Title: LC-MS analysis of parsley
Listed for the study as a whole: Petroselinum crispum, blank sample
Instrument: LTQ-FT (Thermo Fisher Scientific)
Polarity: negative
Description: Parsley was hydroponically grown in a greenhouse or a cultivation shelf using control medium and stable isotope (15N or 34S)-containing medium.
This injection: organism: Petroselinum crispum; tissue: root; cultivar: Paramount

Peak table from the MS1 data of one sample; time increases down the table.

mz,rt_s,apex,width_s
888.6072,672,2.4e4,10
636.7238,672,2.4e4,8
793.6627,672,2.3e4,14
820.7161,672,2.2e4,12
675.7075,672,2.2e4,8
709.6995,672,2.1e4,12
345.4633,672,2.0e4,15
502.4865,672,1.8e4,14
670.7101,672,1.7e4,24
1120.6219,675,5.9e4,46
212.9210,675,5.9e4,23
959.6836,675,5.8e4,42
690.9276,675,4.6e4,19
841.1311,675,2.8e4,27
518.0921,675,2.7e4,44
520.3434,675,2.2e4,44
611.6064,675,2.0e4,29
480.8137,675,1.9e4,40
776.6664,675,1.9e4,11
368.4970,675,1.9e4,15
750.9960,675,1.6e4,14
325.1493,675,1.6e4,29
559.8862,675,1.6e4,25
345.4722,675,1.4e4,12
562.9570,677,7.2e4,42
747.0917,677,6.3e4,44
748.6487,677,6.1e4,35
892.5749,677,5.8e4,13
706.6791,677,5.5e4,11
690.9491,677,5.1e4,17
614.1788,677,4.9e4,17
552.7626,677,4.5e4,25
976.5363,677,4.4e4,9
1058.5013,677,4.3e4,13
584.7637,677,4.2e4,11
483.7272,677,4.2e4,37
668.7257,677,3.9e4,9
479.8505,677,3.7e4,40
518.8403,677,3.6e4,46
774.6677,677,3.4e4,9
482.1042,677,3.3e4,46
958.5647,677,3.3e4,9
562.5164,677,3.2e4,25
751.7825,677,3.0e4,27
561.6365,677,2.7e4,42
652.7509,677,2.5e4,9
416.8414,677,2.4e4,11
517.3459,677,2.4e4,35
942.5897,677,2.3e4,9
910.6012,677,2.2e4,9
564.7269,677,2.1e4,42
516.7258,677,2.0e4,27
448.2603,677,2.0e4,33
448.5400,677,2.0e4,33
858.6300,677,1.9e4,11
1026.5519,677,1.9e4,9
450.7912,677,1.8e4,37
527.0734,677,1.7e4,39
670.7221,677,1.5e4,11
612.6500,679,7.6e4,37
516.9738,679,7.5e4,42
562.0761,679,7.5e4,44
788.6421,679,6.8e4,11
808.6136,679,6.3e4,13
774.6251,679,5.9e4,11
677.0308,679,5.8e4,42
561.1981,679,5.6e4,42
563.8406,679,5.4e4,42
654.7062,679,5.4e4,11
614.1600,679,5.2e4,39
610.5674,679,5.2e4,40
860.5849,679,5.2e4,11
481.1358,679,5.1e4,42
724.6512,679,5.1e4,11
560.3229,679,4.8e4,44
1028.5088,679,4.8e4,6
1105.4831,679,4.5e4,31
686.6952,679,4.4e4,13
847.0812,679,4.4e4,37
675.7573,679,4.4e4,44
1354.0257,679,3.8e4,29
839.1659,679,3.7e4,38
758.6509,679,3.7e4,9
671.9654,679,3.7e4,33
480.4922,679,3.6e4,31
789.6289,679,3.6e4,15
483.0767,679,3.5e4,42
1348.9421,679,3.3e4,47
842.6137,679,3.3e4,9
845.0887,679,3.1e4,33
520.7204,679,3.1e4,33
1010.5362,679,3.1e4,11
519.5909,679,2.9e4,42
622.7178,679,2.9e4,13
316.8633,679,2.8e4,13
502.4965,679,2.8e4,25
560.7601,679,2.8e4,42
1381.8249,679,2.8e4,20
926.5738,679,2.8e4,11
994.5644,679,2.7e4,9
